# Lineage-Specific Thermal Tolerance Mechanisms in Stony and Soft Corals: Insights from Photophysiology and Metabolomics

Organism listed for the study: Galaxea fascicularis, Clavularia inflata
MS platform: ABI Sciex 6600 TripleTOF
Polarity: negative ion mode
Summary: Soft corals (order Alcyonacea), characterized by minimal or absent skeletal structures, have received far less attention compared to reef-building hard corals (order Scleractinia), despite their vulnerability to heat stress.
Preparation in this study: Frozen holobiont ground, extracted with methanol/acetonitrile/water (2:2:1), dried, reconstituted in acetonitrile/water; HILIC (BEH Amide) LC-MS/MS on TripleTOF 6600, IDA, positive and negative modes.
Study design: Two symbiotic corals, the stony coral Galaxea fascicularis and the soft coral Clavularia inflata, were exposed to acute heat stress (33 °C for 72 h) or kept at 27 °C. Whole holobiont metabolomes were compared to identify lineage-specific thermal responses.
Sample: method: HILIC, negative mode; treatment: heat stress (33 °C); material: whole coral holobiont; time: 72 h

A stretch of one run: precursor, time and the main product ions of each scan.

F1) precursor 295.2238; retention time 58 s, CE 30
78.9203 51
80.9182 100
292.1194 35

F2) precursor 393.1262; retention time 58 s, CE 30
41.9991 2
78.9188 8
80.9158 7
84.0084 1
98.0618 3
112.0422 4
122.0230 5
139.0256 2
142.0490 100
143.0528 45
149.0311 1
162.0197 2
166.0122 8
168.0685 5
180.0623 1
248.9734 12
248.9840 2
260.0863 2
265.1499 3
273.0985 2
286.0769 1
319.2170 1
323.0948 1
375.2824 9
393.1223 4

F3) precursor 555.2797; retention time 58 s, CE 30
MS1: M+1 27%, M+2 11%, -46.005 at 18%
225.0069 1
555.2833 100

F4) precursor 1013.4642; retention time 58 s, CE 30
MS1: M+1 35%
78.9189 3
80.9164 9
730.5816 1
752.5477 3
752.5856 1
752.6446 1
767.5220 1
826.6124 1
1013.4756 100

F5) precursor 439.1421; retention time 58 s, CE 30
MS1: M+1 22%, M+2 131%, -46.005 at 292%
61.9888 2
78.9183 100
80.9178 4
126.0566 4

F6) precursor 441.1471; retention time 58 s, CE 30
78.9189 50
80.9169 100

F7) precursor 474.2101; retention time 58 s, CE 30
61.9894 100
65.9959 3
78.9201 28
80.9157 13
112.0385 7
142.0546 48
177.0341 16
223.0738 29
259.1006 16
275.1296 31
281.2413 7
281.2523 26
299.1241 13
317.1325 59
317.1420 90
331.1518 11
348.1169 15
349.1611 4
415.1541 16
415.1733 4
474.2086 32

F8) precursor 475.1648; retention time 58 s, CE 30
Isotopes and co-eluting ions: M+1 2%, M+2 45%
61.9861 10
78.9191 100
80.9180 78
223.0801 11
276.1344 15
317.1269 26
318.1379 20
318.1513 5

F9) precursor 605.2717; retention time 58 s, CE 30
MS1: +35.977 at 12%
78.9187 1
374.1909 2
561.2473 100
561.3306 1

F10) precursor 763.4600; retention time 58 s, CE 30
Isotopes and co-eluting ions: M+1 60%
645.5158 1
761.0247 1
763.4671 100

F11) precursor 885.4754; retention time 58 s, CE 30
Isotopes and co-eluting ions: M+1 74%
763.4482 2
763.4703 2
791.5426 4
885.4819 100

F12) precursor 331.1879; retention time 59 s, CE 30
59.0141 67
78.9162 31
113.1000 61
133.0770 100
133.1062 53

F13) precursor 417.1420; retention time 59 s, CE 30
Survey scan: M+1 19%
59.0145 2
78.9194 6
80.9163 100
281.2468 1

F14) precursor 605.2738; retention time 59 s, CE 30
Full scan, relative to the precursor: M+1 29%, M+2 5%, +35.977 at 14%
78.9202 1
408.1689 1
559.4808 3
561.2458 100

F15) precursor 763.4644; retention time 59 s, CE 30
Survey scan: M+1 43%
689.5201 1
761.0392 1
763.4653 100

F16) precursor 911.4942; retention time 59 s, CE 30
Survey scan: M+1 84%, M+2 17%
80.9200 1
657.3587 1
722.5178 5
753.5580 1
780.5734 3
831.5488 1
911.5020 100

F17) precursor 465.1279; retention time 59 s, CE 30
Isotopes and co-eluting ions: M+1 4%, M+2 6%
78.9185 34
80.9168 100
112.0409 5
126.0565 5
161.0977 4
210.0530 2
258.0623 8
319.2223 1
319.2373 5
332.1731 5
387.2467 6

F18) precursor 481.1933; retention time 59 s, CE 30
78.9199 6
80.9168 100
148.0051 3
227.0296 1
245.0406 3
253.2169 5
255.2329 5
347.2552 2

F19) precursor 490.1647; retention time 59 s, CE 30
78.9187 100
80.9164 63
158.0858 9
160.8416 61
254.2167 28
319.2256 29
389.1490 28

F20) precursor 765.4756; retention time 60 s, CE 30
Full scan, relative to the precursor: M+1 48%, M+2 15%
765.4819 100

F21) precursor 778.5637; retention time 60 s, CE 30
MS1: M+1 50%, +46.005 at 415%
301.2174 4
331.2600 5
704.5716 3
704.5928 2
728.5508 5
765.4684 13
765.4941 27
778.5744 100

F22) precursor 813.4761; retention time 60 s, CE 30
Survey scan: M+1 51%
717.5338 5
717.6133 1
719.5449 2
738.5002 1
739.4829 1
739.5095 7
739.5898 1
752.5543 1
753.5605 3
810.8924 1
813.4833 100

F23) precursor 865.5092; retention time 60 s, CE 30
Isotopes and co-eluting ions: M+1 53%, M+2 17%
752.5629 1
769.5607 1
771.5697 1
791.5404 2
862.7544 1
865.5156 100

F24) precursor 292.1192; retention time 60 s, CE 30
79.9550 4
80.9636 2
83.0540 1
106.9797 4
124.0067 11
292.1181 100

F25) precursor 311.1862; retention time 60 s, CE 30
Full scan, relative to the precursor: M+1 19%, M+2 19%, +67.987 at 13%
61.9882 3
78.9168 3
137.0213 2
164.0364 7
197.1180 5
204.0640 9
223.2051 6
267.1939 100
275.1580 9
293.1597 8
293.1793 14

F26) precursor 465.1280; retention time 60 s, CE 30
78.9180 12
80.9169 100
112.0399 1
126.0568 11
258.0620 3

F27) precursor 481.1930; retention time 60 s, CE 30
78.9196 5
80.9168 100
142.0515 2
149.0107 3
245.0415 8
245.0515 2
253.2157 6
292.1228 2
347.2573 5
365.2770 3

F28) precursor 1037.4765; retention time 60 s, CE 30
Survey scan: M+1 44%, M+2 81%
78.9186 8
80.9177 2
771.4933 2
771.5214 2
1034.1674 1
1037.4761 100

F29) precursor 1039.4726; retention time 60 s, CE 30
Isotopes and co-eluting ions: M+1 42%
78.9178 2
80.9167 8
1036.1381 2
1037.4694 2
1039.4766 100

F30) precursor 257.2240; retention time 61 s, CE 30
59.0132 9
78.9197 34
79.9629 4
80.9174 7
96.9591 100

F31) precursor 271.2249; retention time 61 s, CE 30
59.0143 9
65.9977 5
78.9183 72
80.9158 100
96.9605 17
127.1140 15
225.2184 45
271.2249 60

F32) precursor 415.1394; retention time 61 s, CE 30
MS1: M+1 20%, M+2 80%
57.9759 1
59.0138 2
78.9192 100
78.9815 1
80.9166 68
130.0153 2
174.0086 1
223.1318 1
257.2299 4
327.1919 2
351.2059 2

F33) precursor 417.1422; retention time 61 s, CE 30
59.0147 4
78.9187 6
80.9171 100
167.0467 3
184.1358 2
255.2242 6
357.1997 3

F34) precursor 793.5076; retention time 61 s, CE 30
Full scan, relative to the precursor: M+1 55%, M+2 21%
790.9769 1
793.5134 100

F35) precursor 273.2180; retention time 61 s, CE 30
41.9978 4
43.0188 12
80.9139 14
80.9182 100
87.0068 63
96.9552 18
96.9663 6
129.0210 14
169.0720 16

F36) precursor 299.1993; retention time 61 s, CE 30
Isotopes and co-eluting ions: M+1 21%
59.0148 58
78.9220 100

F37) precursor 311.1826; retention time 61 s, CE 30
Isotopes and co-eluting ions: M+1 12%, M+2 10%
61.9895 3
80.9153 5
124.0465 1
167.1395 13
171.1108 3
204.0711 10
223.2066 12
249.1876 6
267.1973 100
275.1673 22
293.1744 63
293.2086 9

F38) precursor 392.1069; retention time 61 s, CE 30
65.9985 1
98.0634 1
110.0223 2
112.0431 5
134.0258 2
142.0506 100
149.0366 15
154.0118 3
170.0414 1
177.0307 12
177.0628 1
182.0420 2
182.0549 2
223.0748 4
256.2379 2
349.2574 1

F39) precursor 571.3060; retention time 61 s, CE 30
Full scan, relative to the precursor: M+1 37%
231.2077 2
253.0927 18
274.3372 1
275.2007 100

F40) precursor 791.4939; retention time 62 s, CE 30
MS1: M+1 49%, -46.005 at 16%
256.2402 1
657.4958 3
717.5215 10
739.5068 1
741.5312 2
750.5626 1
788.9738 1
791.4994 100

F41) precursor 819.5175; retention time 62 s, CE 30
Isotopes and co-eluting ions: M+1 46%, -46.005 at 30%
281.2472 1
725.5218 2
725.5472 1
745.5547 14
745.6228 1
785.5504 6
787.5779 3
791.4763 3
791.5156 1
819.5281 100

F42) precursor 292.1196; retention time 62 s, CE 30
41.9989 1
79.9574 4
80.9661 3
106.9818 5
124.0052 11
142.0881 3
184.1354 2
292.1211 100

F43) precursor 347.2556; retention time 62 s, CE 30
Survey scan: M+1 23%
80.9169 2
97.0292 3
111.0418 1
139.1152 1
147.0820 4
155.0753 3
167.1117 1
179.0960 1
185.1617 3
189.1278 1
248.9769 5
267.2011 4
285.1560 6
329.2386 6
347.2581 100

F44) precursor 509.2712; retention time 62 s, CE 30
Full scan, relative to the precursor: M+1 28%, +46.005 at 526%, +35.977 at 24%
71.0124 3
78.9235 4
80.9176 2
89.0225 2
101.0228 2
121.0978 2
131.0340 4
143.0304 4
149.0464 4
161.0433 10
161.0542 2
163.1517 2
175.1470 2
179.0549 8
229.1969 35
253.0900 100
255.1708 10
255.2281 4
271.2226 4
273.1877 41
273.2195 6
281.2425 5
283.2646 8
335.2302 3
347.2586 28
365.2543 3
365.2704 6

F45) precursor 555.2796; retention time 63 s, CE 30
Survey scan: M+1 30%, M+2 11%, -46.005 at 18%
225.0051 1
555.2839 100

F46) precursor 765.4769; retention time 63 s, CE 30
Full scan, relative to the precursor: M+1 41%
555.2858 1
763.0437 1
765.4827 100

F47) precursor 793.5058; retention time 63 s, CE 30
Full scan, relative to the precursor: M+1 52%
719.5336 1
765.4764 3
765.4999 2
793.5168 100

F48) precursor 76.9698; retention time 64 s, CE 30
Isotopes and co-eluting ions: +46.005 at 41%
59.9676 100
76.9717 67

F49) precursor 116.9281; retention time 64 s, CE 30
43.0193 2
99.9259 100
116.9279 3

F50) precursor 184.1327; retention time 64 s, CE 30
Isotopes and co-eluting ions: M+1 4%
80.9651 100

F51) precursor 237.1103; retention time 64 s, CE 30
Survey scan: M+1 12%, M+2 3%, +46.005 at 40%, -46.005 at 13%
41.0043 22
44.9979 8
57.0339 51
59.0156 100
66.0022 37
69.0369 56
78.9216 60
85.0274 21
97.0319 78
99.0135 17
99.0424 45
158.9577 43
